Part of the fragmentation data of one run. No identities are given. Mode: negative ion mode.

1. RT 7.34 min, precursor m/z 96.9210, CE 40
50.2433|194 54.1807|208 75.6887|172 78.8778|176 96.9224|999

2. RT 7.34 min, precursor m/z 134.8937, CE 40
61.9875|7 99.9246|47 134.8946|999

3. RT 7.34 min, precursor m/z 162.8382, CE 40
61.9872|17 135.0065|12 162.8383|999

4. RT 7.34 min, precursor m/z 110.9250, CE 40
68.9937|19 110.9250|999

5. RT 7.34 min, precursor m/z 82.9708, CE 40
62.9420|842 63.7692|999

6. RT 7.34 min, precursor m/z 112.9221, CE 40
52.1724|17 58.4261|16 97.9302|41 112.9222|999

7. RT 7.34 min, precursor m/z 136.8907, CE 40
94.9300|270 110.9250|999 136.8910|333

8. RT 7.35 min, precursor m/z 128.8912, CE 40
128.8470|6 128.8553|11 128.8913|999 128.9369|8

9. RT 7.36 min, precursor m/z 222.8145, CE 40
128.8912|999 129.8921|88 130.8884|455 222.8147|58

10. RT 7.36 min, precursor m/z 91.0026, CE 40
56.0111|991 57.1291|999

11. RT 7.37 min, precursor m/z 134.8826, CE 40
99.9248|999

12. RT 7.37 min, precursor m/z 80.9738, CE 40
80.9157|999

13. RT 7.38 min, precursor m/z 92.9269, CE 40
55.0778|36 74.6101|38 79.9566|45 92.9269|999

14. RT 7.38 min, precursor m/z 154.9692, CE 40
61.9873|999 112.9222|33

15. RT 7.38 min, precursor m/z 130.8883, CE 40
130.8417|8 130.8884|999 130.9241|18 130.9335|7

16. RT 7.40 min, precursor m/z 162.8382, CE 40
61.9874|7 135.0053|14 162.8383|999

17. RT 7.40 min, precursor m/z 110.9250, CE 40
94.4018|12 110.9250|999

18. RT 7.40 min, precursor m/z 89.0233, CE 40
68.6922|37 89.0233|999

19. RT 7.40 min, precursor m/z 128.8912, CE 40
128.8457|8 128.8912|999 128.9260|17 128.9356|7

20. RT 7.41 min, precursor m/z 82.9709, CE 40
50.4062|999 51.1245|996

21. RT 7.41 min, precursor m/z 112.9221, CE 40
51.9740|12 69.3135|12 97.9296|22 112.9221|999

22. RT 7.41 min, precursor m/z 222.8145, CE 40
128.8912|999 129.8920|84 130.8883|490 222.8144|54

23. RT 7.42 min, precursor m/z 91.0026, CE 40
50.0686|983 51.7598|828 54.4179|889 55.3050|975 57.5985|785 58.2213|822 61.3864|847 65.4601|822 73.2536|933 77.1674|820 78.1389|817 79.9590|863 80.2724|999 80.4270|897 84.4851|877 84.6469|956

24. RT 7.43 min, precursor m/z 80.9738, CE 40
54.4928|999

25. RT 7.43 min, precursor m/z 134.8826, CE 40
58.9919|176 92.0238|384 92.9587|736 94.9566|215 99.9245|999 113.9317|198

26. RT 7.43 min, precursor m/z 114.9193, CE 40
70.9979|157 86.9924|318 88.9900|48 99.9247|979 102.9876|999 103.9897|105 104.9855|77 114.9192|710

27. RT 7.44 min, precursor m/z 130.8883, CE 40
102.9875|38 115.9198|17 130.8883|999

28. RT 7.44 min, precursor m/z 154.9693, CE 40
61.9873|999 96.9273|24 110.9431|20 112.9222|127 127.9828|25

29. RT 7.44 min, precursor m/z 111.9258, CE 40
76.8292|127 111.9255|999

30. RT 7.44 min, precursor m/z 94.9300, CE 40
61.4986|235 94.9290|999

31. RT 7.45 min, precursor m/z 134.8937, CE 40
63.0250|11 92.0239|29 92.9585|61 99.9248|46 133.1635|13 134.8961|999

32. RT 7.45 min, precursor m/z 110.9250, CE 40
58.9233|18 69.9912|16 110.9249|999

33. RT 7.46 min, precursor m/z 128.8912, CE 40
102.9876|22 128.8912|999

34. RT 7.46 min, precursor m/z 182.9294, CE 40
61.9873|999 182.9293|533

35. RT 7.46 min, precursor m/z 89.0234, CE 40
89.0233|999

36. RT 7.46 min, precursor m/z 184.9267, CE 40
61.9873|999 80.9157|24 156.8727|23 184.9268|603

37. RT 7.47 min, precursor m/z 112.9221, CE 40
86.9929|69 102.9874|158 112.9221|999

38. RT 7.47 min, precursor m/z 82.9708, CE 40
51.6099|865 52.7998|899 58.3751|999

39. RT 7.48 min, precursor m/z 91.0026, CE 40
63.8350|999

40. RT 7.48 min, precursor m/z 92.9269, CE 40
66.4057|67 92.9271|999

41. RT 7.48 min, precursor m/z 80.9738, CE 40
54.9981|999

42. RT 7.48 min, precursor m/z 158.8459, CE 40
61.9873|613 70.9979|110 86.9927|195 100.9325|67 102.9877|323 103.9887|42 114.9877|181 115.9197|59 115.9881|23 130.9827|999 131.9839|140 132.9802|56 158.8458|384

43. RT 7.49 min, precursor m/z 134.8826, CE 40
92.0247|458 92.9588|344 99.9246|999

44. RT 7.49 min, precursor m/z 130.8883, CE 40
102.9875|5 130.8884|999

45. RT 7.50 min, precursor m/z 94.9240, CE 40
78.9576|269 80.0579|73 94.9231|999

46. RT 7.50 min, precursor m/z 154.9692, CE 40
61.9873|999 112.9220|42 126.9026|49

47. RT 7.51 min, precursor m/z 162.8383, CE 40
135.0059|7 162.8385|999

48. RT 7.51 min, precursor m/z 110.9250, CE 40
59.9142|18 110.9249|999

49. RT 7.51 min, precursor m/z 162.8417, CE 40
135.0058|6 162.8386|999

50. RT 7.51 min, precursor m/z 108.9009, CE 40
56.0364|283 59.1664|273 61.5081|349 108.9002|999

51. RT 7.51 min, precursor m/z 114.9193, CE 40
99.9248|999 102.9873|217 114.9185|935

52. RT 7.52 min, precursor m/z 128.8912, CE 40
128.8912|999 128.9268|17

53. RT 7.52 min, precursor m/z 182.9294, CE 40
61.9873|999 182.9295|543

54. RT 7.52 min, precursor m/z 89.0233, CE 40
60.2202|15 71.0130|38 87.0079|25 89.0233|999

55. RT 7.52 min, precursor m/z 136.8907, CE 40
94.9301|259 110.9250|999 136.8910|116

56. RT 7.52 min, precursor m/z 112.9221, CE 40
68.9941|25 102.9886|41 112.9221|999

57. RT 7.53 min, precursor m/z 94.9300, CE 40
51.5878|273 78.9579|999 91.8245|249

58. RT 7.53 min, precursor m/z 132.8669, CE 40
99.9248|999 115.9199|593

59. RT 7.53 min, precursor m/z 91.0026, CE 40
59.6482|952 78.7755|999

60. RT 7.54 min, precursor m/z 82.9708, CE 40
55.9162|999 59.9242|736 64.0974|795 67.0531|811 72.0331|929 75.0162|924

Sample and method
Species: Homo sapiens
Mass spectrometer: Thermo Orbitrap Exploris 120
Material: whole blood
Method: negative ion mode, C18
Run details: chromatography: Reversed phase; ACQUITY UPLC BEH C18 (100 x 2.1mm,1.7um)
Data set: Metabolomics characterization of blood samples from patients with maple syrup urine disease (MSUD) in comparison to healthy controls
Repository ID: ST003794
